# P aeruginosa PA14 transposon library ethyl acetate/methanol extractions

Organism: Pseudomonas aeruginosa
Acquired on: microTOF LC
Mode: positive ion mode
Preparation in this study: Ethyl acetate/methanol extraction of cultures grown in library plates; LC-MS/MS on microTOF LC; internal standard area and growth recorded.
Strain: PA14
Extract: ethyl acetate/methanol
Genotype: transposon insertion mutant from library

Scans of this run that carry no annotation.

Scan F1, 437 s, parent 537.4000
172.1152=1  282.3136=1  286.1823=1  303.0512=1  311.1157=1  353.7693=1  369.2337=2  370.2029=1  371.1948=1  535.3944=1  537.3939=100

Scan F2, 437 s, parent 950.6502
286.1807=100  287.1833=18  288.1966=66  289.1977=14

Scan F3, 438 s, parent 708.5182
314.1925=11  327.0664=11  383.1277=10  384.1426=9  439.2018=38  440.1966=19  441.2132=10  495.2643=57  496.2680=25  497.3417=11  521.3479=8  537.3915=7  543.6155=11  551.3361=24  552.3342=15  553.3334=7  607.3849=100  607.9727=5  608.3978=31  609.4139=8  621.3995=10  663.4538=76  664.4567=36

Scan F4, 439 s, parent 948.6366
286.1788=100  287.1810=15  288.1948=61  289.1971=9

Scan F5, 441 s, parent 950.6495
286.1789=100  287.1818=17  288.1950=67  289.1995=12  290.1949=2

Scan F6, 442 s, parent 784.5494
121.9326=7  122.0976=100  123.0980=14  124.0874=7  125.0951=9  247.1031=5  383.1882=5  439.2086=6  487.2401=5  495.2552=15  551.3238=4  554.5908=4  564.3302=5  607.3809=11  658.3807=5

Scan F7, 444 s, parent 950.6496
286.1792=100  287.1824=16  288.1945=85  289.1970=13

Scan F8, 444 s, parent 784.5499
122.0980=100  123.0926=15  124.0889=14  194.9967=5  260.1364=4  291.1631=5  344.2303=5  439.2141=3  440.2166=4  449.2090=3  495.2712=10  551.3328=5  552.3276=3  607.3889=9  629.5117=4  651.6772=5  663.4649=3  685.4109=3

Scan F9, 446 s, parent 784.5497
122.0982=100  123.0941=18  124.0878=14  244.1673=7  271.2537=5  390.2975=5  439.1887=4  440.2045=4  453.2995=5  454.2636=6  458.5121=9  469.2614=5  495.2582=9  551.3226=7  560.3727=5  607.3766=7  608.4230=6  639.5324=6  663.4638=4  685.4296=6

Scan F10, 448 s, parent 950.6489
286.1815=100  287.1856=19  288.1959=81  289.2013=18  290.2003=2

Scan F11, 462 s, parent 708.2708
280.1230=3  288.1943=4  299.0288=5  315.0555=5  317.0382=9  319.0348=3  333.0608=8  335.0511=4  383.0845=8  384.0821=4  385.0781=2  399.0965=2  415.1042=4  416.1095=4  433.1152=7  435.1245=6  445.0444=3  461.0859=4  478.1552=3  479.0755=3  589.2947=3  595.1345=7  597.1292=3  611.1705=3  651.1971=18  652.2106=10  653.1985=5  654.2121=2  667.2384=100  668.2427=39  668.7385=4  669.2335=56  670.2361=13  671.2166=10  685.2606=7  687.2482=6

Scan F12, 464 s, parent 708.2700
223.0526=4  260.1647=3  271.0662=3  277.0067=3  279.1166=3  299.0377=3  301.0299=3  315.0530=4  317.0475=3  319.0319=4  333.0702=10  335.0603=5  383.0787=13  384.0819=3  385.0849=6  399.1032=3  405.0063=3  415.1098=3  417.1192=3  433.1232=8  434.1336=3  461.0703=4  611.1829=5  635.1689=4  651.2088=19  652.2168=8  653.2160=7  667.2418=100  667.7286=7  668.2426=32  669.2421=47  670.2321=13  671.2192=5  685.2446=7  686.2516=3  687.2594=3

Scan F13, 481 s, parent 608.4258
265.9565=44  282.0771=55  418.9610=55  605.4216=100

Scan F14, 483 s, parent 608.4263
250.9768=41  286.1820=49  326.2942=41  371.1453=43  476.3215=47  605.4131=43  606.4272=100

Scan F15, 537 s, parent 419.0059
84.0901=7  128.9499=10  146.0651=10  187.9855=18  199.9777=7  205.0116=10  207.9884=8  209.9787=10  225.9646=8  231.9927=8  238.9173=9  247.0242=8  250.9671=7  252.9198=11  253.0009=12  256.9397=7  264.9398=8  268.8552=10  275.0072=8  287.0054=7  287.9969=9  289.0112=56  290.0117=22  291.0120=7  293.0117=7  294.0099=9  301.0021=21  302.9516=8  305.0187=8  307.0216=100  308.0146=17  319.0083=12  326.1681=9  333.9837=19  334.9873=28  385.8402=11
